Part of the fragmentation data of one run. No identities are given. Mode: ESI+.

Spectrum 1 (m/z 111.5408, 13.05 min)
mass=57.935;height=100,mass=59.931;height=52,mass=76.933;height=4,mass=85.010;height=4

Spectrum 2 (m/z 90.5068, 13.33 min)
mass=55.935;height=3,mass=56.965;height=47,mass=57.935;height=100,mass=59.931;height=35

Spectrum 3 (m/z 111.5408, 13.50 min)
mass=56.965;height=3,mass=57.935;height=100,mass=59.931;height=45,mass=108.916;height=4

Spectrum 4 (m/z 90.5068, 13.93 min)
mass=55.935;height=9,mass=56.965;height=31,mass=57.935;height=100,mass=59.931;height=33,mass=72.937;height=4

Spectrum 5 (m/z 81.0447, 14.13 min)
mass=53.003;height=13,mass=54.034;height=12,mass=56.965;height=100,mass=74.975;height=1,mass=81.045;height=4

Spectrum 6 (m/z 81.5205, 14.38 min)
mass=53.003;height=9,mass=53.998;height=2,mass=54.034;height=91,mass=55.038;height=4,mass=56.965;height=100

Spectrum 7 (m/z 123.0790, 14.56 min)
mass=53.083;height=5,mass=56.965;height=100,mass=73.999;height=6,mass=79.018;height=6,mass=82.052;height=26,mass=103.925;height=5,mass=116.874;height=5,mass=119.963;height=5

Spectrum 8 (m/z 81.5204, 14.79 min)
mass=53.003;height=6,mass=53.998;height=13,mass=54.034;height=100,mass=55.038;height=2,mass=56.965;height=80

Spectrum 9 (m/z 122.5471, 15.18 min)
mass=51.023;height=4,mass=54.034;height=5,mass=56.965;height=100,mass=79.018;height=5,mass=79.054;height=3,mass=81.045;height=3,mass=82.053;height=96,mass=88.023;height=5,mass=95.049;height=5

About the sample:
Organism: Homo sapiens
Mass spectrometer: Q Exactive
Clinical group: first episode psychosis
Material: plasma
Data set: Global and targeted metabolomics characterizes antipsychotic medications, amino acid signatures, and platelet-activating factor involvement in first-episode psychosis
